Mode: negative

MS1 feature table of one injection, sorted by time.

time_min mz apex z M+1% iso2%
16.67 1150.847 4.5e1 - - -
16.67 1211.914 3.0e1 - - -
16.67 944.742 1.9e1 - - -
16.67 529.433 1.5e1 - - -
16.68 697.493 6.7e1 - - -
16.68 293.182 5.3e1 - - -
16.68 924.681 3.1e1 - - -
16.68 1191.778 2.1e1 - - -
16.68 715.501 1.9e1 - - -
16.68 1050.791 4.8e1 - - -
16.68 763.592 4.1e1 - - -
16.68 1132.834 3.1e1 - - -
16.68 1123.876 3.0e1 - - -
16.68 1198.886 2.2e1 - - -
16.68 1233.822 1.7e1 - - -
16.69 889.688 7.0e1 - - -
16.69 831.621 5.6e1 - - -
16.69 1011.792 3.6e1 - - -
16.69 981.758 3.4e1 - - -
16.69 1047.785 3.4e1 - - -
16.69 987.809 2.8e1 - - -
16.69 1155.829 2.4e1 - - -
16.69 1213.892 2.0e1 - - -
16.69 995.800 2.0e1 - - -
16.70 1195.864 6.8e1 - - -
16.70 845.623 6.6e1 1 76 -
16.70 986.792 5.1e1 - - -
16.70 395.265 3.1e1 - - -
16.70 832.637 2.8e1 - - -
16.70 325.186 2.8e1 - - -
16.70 899.675 2.7e1 - - -
16.70 881.714 2.6e1 - - -
16.70 910.731 2.6e1 - - -
16.70 1080.808 1.9e1 - - -
16.70 118.938 1.1e1 - - -
16.71 1161.862 4.4e1 - - -
16.71 1048.807 3.4e1 - - -
16.71 681.514 3.3e1 - - -
16.71 1013.798 3.0e1 - - -
16.71 1164.876 2.4e1 - - -
16.72 1131.842 4.1e1 - - -
16.72 698.501 4.0e1 - - -
16.72 670.515 3.9e1 - - -
16.72 943.720 3.2e1 - - -
16.73 1157.809 2.6e1 - - -
16.73 614.451 2.3e1 - - -
16.74 113.927 4.9e1 - - -
16.74 1158.835 2.9e1 - - -
16.74 1198.913 2.6e1 - - -
16.74 1001.827 2.0e1 - - -
16.74 889.701 7.2e1 - - -
16.74 873.683 4.2e1 - - -
16.74 929.696 3.9e1 - - -
16.74 764.578 3.9e1 1 38 -
16.74 485.295 3.5e1 - - -
16.74 1212.895 3.4e1 1 66 -
16.74 1115.845 2.8e1 - - -
16.74 1153.802 2.1e1 - - -
16.74 182.993 1.7e1 - - -
16.74 727.534 1.6e1 - - -
16.75 916.694 4.7e1 - - -
16.75 1077.788 3.9e1 - - -
16.75 263.172 1.8e1 - - -
16.75 1296.920 1.7e1 1 76 -
16.76 685.521 6.0e1 - - -
16.76 1103.849 4.6e1 - - -
16.76 656.511 3.2e1 - - -
16.76 1019.752 2.6e1 - - -
16.77 423.331 6.8e1 1 39 -
16.77 909.730 4.2e1 - - -
16.77 1179.884 2.2e1 - - -
16.77 1026.789 1.6e1 - - -
16.78 293.180 5.5e1 - - -
16.78 806.618 4.7e1 - - -
16.78 1239.898 3.4e1 - - -
16.78 951.765 3.3e1 1 69 -
16.78 1146.846 2.7e1 - - -
16.78 791.563 2.2e1 - - -
16.79 1093.827 3.8e1 - - -
16.79 925.691 2.5e1 - - -
16.79 201.858 2.2e1 - - -
16.79 1137.864 4.2e1 - - -
16.79 1089.810 3.6e1 - - -
16.79 123.903 2.0e1 - - -
16.80 199.855 4.3e1 - - -
16.80 713.188 2.5e1 - - -
16.81 924.689 2.9e1 - - -
16.81 996.779 2.5e1 - - -
16.81 715.501 2.5e1 - - -
16.81 1183.871 2.2e1 - - -
16.81 988.805 1.4e1 - - -
16.82 1000.794 4.8e1 1 90 -
16.82 761.614 2.2e1 - - -
16.82 700.496 1.6e1 - - -
16.83 917.683 4.8e1 - - -
16.83 1226.901 2.7e1 - - -
16.83 438.356 2.4e1 - - -
16.84 1109.861 4.1e1 - - -
16.84 1051.785 3.6e1 - - -
16.84 817.596 3.3e1 - - -
16.84 1226.871 3.2e1 - - -
16.84 1144.835 3.0e1 - - -
16.84 1154.872 2.6e1 - - -
16.84 1279.885 1.5e1 - - -
16.84 860.570 1.4e1 - - -
16.85 987.814 4.4e1 - - -
16.85 481.333 4.2e1 - - -
16.85 1090.852 2.7e1 - - -
16.85 523.354 2.6e1 - - -
16.85 480.338 2.3e1 - - -
16.85 1046.812 2.1e1 - - -
16.85 1130.863 2.1e1 - - -
16.85 914.692 2.1e1 - - -
16.85 1182.869 1.7e1 - - -
16.85 967.800 6.8e1 - - -
16.85 655.510 6.6e1 - - -
16.85 613.463 5.9e1 - - -
16.85 713.480 5.1e1 - - -
16.85 383.195 4.9e1 - - -
16.85 983.777 4.5e1 - - -
16.85 1138.857 4.4e1 - - -
16.85 1179.854 4.2e1 1 56 -
16.85 871.657 4.0e1 - - -
16.85 1239.887 3.8e1 - - -
16.85 982.811 3.8e1 - - -
16.85 1048.784 3.8e1 - - -
16.85 1177.847 3.8e1 - - -
16.85 807.636 3.7e1 - - -
16.85 1139.832 3.3e1 - - -
16.85 1087.802 2.8e1 - - -
16.85 921.702 2.7e1 - - -
16.85 802.595 2.7e1 - - -
16.85 918.669 2.5e1 - - -
16.85 136.895 2.2e1 - - -
16.85 1167.835 2.2e1 - - -
16.85 118.932 1.3e1 - - -
16.86 980.788 6.5e1 1 90 -
16.86 1161.864 6.5e1 1 84 67
16.86 874.690 6.3e1 - - -
16.86 101.935 6.1e1 - - -
16.86 134.898 5.1e1 - - -
16.86 627.450 4.6e1 - - -
16.86 1241.898 3.7e1 - - -
16.86 1157.837 3.6e1 - - -
16.86 1055.777 3.2e1 - - -
16.86 1115.818 3.2e1 - - -
16.86 1255.914 2.9e1 - - -
16.86 1087.823 2.7e1 - - -
16.86 945.697 2.4e1 - - -
16.87 916.685 7.0e1 - - -
16.87 1049.796 6.2e1 1 82 -
16.87 1077.797 6.0e1 1 85 -
16.87 1132.854 5.4e1 - - -
16.87 919.690 4.8e1 1 73 -
16.87 563.448 3.4e1 - - -
16.87 1155.842 3.3e1 - - -
16.87 102.935 2.3e1 - - -
16.87 886.696 2.3e1 - - -
16.87 1008.790 2.1e1 - - -
16.88 789.562 5.9e1 - - -
16.88 711.505 5.4e1 - - -
16.88 1117.853 5.0e1 1 88 -
16.88 763.590 4.7e1 - - -
16.89 1093.844 6.1e1 - - -
16.89 453.345 5.4e1 - - -
16.89 1104.834 5.3e1 - - -
16.89 1145.852 4.5e1 - - -
16.89 1281.913 2.2e1 - - -
16.90 1063.800 5.0e1 - - -
16.90 1226.918 3.4e1 - - -
16.90 1124.878 3.2e1 - - -
16.90 1058.791 2.8e1 - - -
16.90 935.664 2.4e1 - - -
16.90 876.669 1.9e1 - - -
16.90 909.733 5.5e1 - - -
16.90 1090.818 3.4e1 - - -
16.90 1205.831 2.4e1 - - -
16.90 1086.810 1.9e1 - - -
16.91 1128.837 3.6e1 - - -
16.91 1146.876 3.0e1 - - -
16.91 1167.865 2.2e1 - - -
16.91 1017.785 1.7e1 - - -
16.91 1270.911 1.7e1 - - -
16.92 670.516 6.6e1 - - -
16.92 293.183 6.0e1 - - -
16.92 987.795 4.5e1 - - -
16.92 1159.846 4.4e1 - - -
16.92 890.685 3.4e1 - - -
16.92 860.595 3.2e1 - - -
16.92 586.410 3.2e1 - - -
16.92 1156.865 3.1e1 - - -
16.92 925.241 3.0e1 - - -
16.92 1224.866 2.1e1 - - -
16.92 694.519 1.8e1 - - -
16.93 293.186 6.3e1 - - -
16.93 1198.911 4.2e1 - - -
16.93 982.784 3.3e1 - - -
16.93 713.191 2.7e1 - - -
16.93 1021.734 2.4e1 - - -
16.93 1045.780 2.3e1 - - -
16.94 1099.809 3.9e1 - - -
16.94 993.788 3.8e1 - - -
16.94 847.633 3.1e1 - - -
16.94 1038.787 1.9e1 - - -
16.94 877.650 1.6e1 - - -
16.95 1103.845 6.7e1 - - -
16.95 325.192 3.1e1 - - -
16.95 1023.745 2.2e1 - - -
16.95 920.701 1.9e1 - - -
16.96 1144.851 4.2e1 - - -
16.96 1243.886 1.8e1 - - -
16.96 1050.804 4.3e1 - - -
16.96 845.641 3.3e1 - - -
16.96 1165.877 2.7e1 - - -
16.96 600.377 2.4e1 - - -
16.97 599.381 5.1e1 - - -
16.97 577.452 4.3e1 - - -
16.97 1338.974 3.0e1 - - -
16.98 1093.858 7.1e1 - - -
16.98 1151.861 4.4e1 - - -
16.98 1212.917 3.6e1 - - -
16.98 1169.830 3.1e1 1 77 -
16.98 1007.775 3.0e1 - - -
16.98 871.674 2.3e1 - - -
16.99 978.727 2.6e1 - - -
17.00 835.526 7.4e1 - - -
17.00 833.522 5.8e1 1 70 -
17.00 838.497 5.2e1 - - -
17.00 621.372 4.9e1 - - -
17.00 816.598 4.7e1 - - -
17.00 713.489 3.9e1 - - -
17.00 614.329 2.9e1 - - -
17.01 277.221 7.4e1 - - -
17.01 485.286 6.9e1 - - -
17.01 656.382 3.1e1 - - -
17.01 677.387 3.4e1 - - -
17.01 755.413 3.2e1 - - -
17.01 955.570 3.1e1 - - -
17.02 1338.017 4.3e1 - - -
17.02 1254.894 4.3e1 - - -
17.02 1021.754 3.8e1 - - -
17.02 830.500 3.3e1 - - -
17.02 123.906 2.7e1 - - -
17.03 1151.849 6.6e1 - - -
17.03 1153.851 4.4e1 - - -
17.03 1183.857 4.0e1 - - -
17.03 1130.834 3.4e1 - - -
17.03 830.620 3.3e1 - - -
17.03 1171.835 3.3e1 - - -
17.03 1217.853 2.3e1 - - -
17.03 1441.020 2.3e1 - - -
17.04 1104.832 7.3e1 - - -
17.04 1239.910 6.9e1 1 73 -
17.04 1143.860 6.2e1 - - -
17.04 1065.801 6.0e1 - - -
17.04 1057.788 5.9e1 - - -
17.04 726.515 5.3e1 - - -
17.04 1118.864 5.0e1 - - -
17.04 881.712 4.8e1 - - -
17.04 693.516 4.7e1 - - -
17.04 952.785 4.4e1 - - -
17.04 1295.941 4.1e1 - - -
17.04 1116.858 4.0e1 - - -
17.04 1155.837 3.9e1 1 72 -
17.04 807.637 3.6e1 - - -
17.04 1223.888 3.5e1 - - -
17.04 1019.779 3.5e1 - - -
17.04 982.809 3.4e1 - - -
17.04 1166.849 3.4e1 - - -
17.04 799.582 2.9e1 - - -
17.04 1233.859 2.6e1 - - -
17.04 409.273 2.5e1 - - -
17.04 114.936 2.4e1 - - -
17.04 1269.913 2.3e1 - - -
17.05 763.585 7.0e1 - - -
17.05 1064.816 6.2e1 - - -
17.05 655.504 6.1e1 - - -
17.05 1115.833 5.9e1 - - -
17.05 1005.754 5.9e1 1 81 -
17.05 923.713 5.8e1 - - -
17.05 943.704 5.8e1 - - -
17.05 995.795 5.8e1 - - -
17.05 1198.917 5.7e1 - - -
17.05 1339.015 5.1e1 - - -
17.05 1226.897 5.0e1 - - -
17.05 1051.795 4.8e1 - - -
17.05 871.659 4.7e1 - - -
17.05 803.567 4.4e1 - - -
17.05 1090.834 4.4e1 - - -
17.05 1253.894 4.3e1 - - -
17.05 1440.038 3.8e1 - - -
17.05 1058.809 3.7e1 - - -
17.05 1025.792 3.7e1 - - -
17.05 712.514 3.4e1 - - -
17.05 1178.883 3.4e1 - - -
17.05 1209.857 3.3e1 - - -
17.05 920.684 3.3e1 - - -
17.05 1174.841 1.8e1 - - -
17.06 1050.571 7.0e1 - - -
17.06 1063.785 7.0e1 - - -
17.06 1013.793 6.6e1 - - -
17.06 904.696 6.6e1 1 67 -
17.06 829.629 5.8e1 - - -
17.06 1212.902 5.8e1 - - -
17.06 1239.885 5.8e1 - - -
17.06 1143.844 5.8e1 - - -
17.06 1401.931 4.4e1 - - -
17.06 994.779 3.5e1 - - -
17.06 1175.870 3.5e1 - - -
17.06 1045.789 2.8e1 - - -
17.07 113.930 6.2e1 - - -
17.07 1022.724 3.6e1 - - -
17.07 764.575 3.5e1 - - -
17.07 914.669 2.8e1 - - -
17.07 1172.835 2.6e1 - - -
17.07 686.507 2.6e1 - - -
17.07 1017.767 2.0e1 - - -
17.07 951.767 6.0e1 - - -
17.07 713.516 5.6e1 1 58 -
17.07 1127.855 4.6e1 - - -
17.07 1298.927 2.0e1 - - -
17.08 875.468 7.4e1 1 56 -
17.08 1240.882 5.1e1 - - -
17.08 1139.836 4.1e1 - - -
17.08 1127.831 4.1e1 - - -
17.08 1075.818 2.0e1 - - -
17.09 910.532 7.2e1 - - -
17.09 895.702 2.7e1 - - -
17.09 803.415 2.5e1 - - -
17.10 845.466 3.3e1 - - -
17.11 1006.778 3.7e1 - - -
17.11 1152.854 3.3e1 - - -
17.11 642.447 2.5e1 - - -
17.11 963.761 2.3e1 - - -
17.12 144.928 5.1e1 - - -
17.12 1157.832 4.6e1 - - -
17.12 293.182 4.0e1 - - -
17.12 925.234 3.8e1 - - -
17.12 1128.847 4.2e1 - - -
17.12 293.187 4.2e1 - - -
17.12 423.324 3.3e1 - - -
17.12 1050.555 2.9e1 - - -
17.12 915.481 2.3e1 - - -
17.13 1179.859 5.0e1 1 67 -
17.13 485.293 4.9e1 - - -
17.13 1025.773 3.3e1 - - -
17.13 1087.776 2.5e1 - - -
17.14 909.747 5.0e1 - - -
17.14 759.605 4.0e1 - - -
17.14 1021.752 3.7e1 - - -
17.14 883.699 3.7e1 - - -
17.14 1353.995 2.6e1 - - -
17.14 1027.812 2.6e1 - - -
17.14 1023.782 2.2e1 - - -
17.15 627.461 5.4e1 - - -
17.15 613.454 4.5e1 - - -
17.15 1130.831 3.1e1 - - -
17.15 1015.775 2.9e1 - - -
17.15 1066.787 2.7e1 - - -
17.15 1247.851 2.2e1 - - -
17.16 1104.856 6.8e1 - - -
17.16 983.796 5.6e1 - - -
17.16 995.763 4.8e1 - - -
17.16 199.855 4.6e1 - - -
17.16 817.590 3.4e1 - - -
17.16 1026.791 3.0e1 - - -
17.16 1041.811 2.1e1 - - -
17.17 998.796 5.6e1 - - -
17.17 144.926 4.8e1 - - -
17.17 881.707 3.9e1 - - -
17.17 1169.836 3.5e1 - - -
17.17 933.709 3.2e1 - - -
17.17 761.606 2.3e1 - - -
17.18 685.499 7.2e1 - - -
17.18 1117.866 6.0e1 - - -
17.18 395.269 4.7e1 - - -
17.18 885.675 3.6e1 - - -
17.18 1200.866 2.6e1 - - -
17.18 123.905 2.1e1 - - -
17.18 969.764 2.0e1 - - -
17.18 787.545 6.6e1 1 62 -
17.18 1036.772 6.1e1 - - -
17.18 671.510 6.1e1 - - -
17.18 1118.845 6.0e1 - - -
17.18 1138.877 5.9e1 - - -
17.18 930.699 4.5e1 - - -
17.18 1175.883 4.2e1 - - -
17.18 1223.882 3.4e1 - - -
17.18 1158.830 3.1e1 - - -
17.18 875.702 3.1e1 - - -
17.18 1295.937 2.9e1 - - -
17.18 1160.841 2.8e1 - - -
17.18 925.675 2.5e1 - - -
17.18 1067.804 2.2e1 - - -
17.18 263.167 2.0e1 - - -
17.19 1129.834 4.4e1 - - -
17.19 711.519 4.4e1 - - -
17.19 1115.852 3.6e1 - - -
17.19 1199.921 3.2e1 - - -
17.19 169.881 2.2e1 - - -
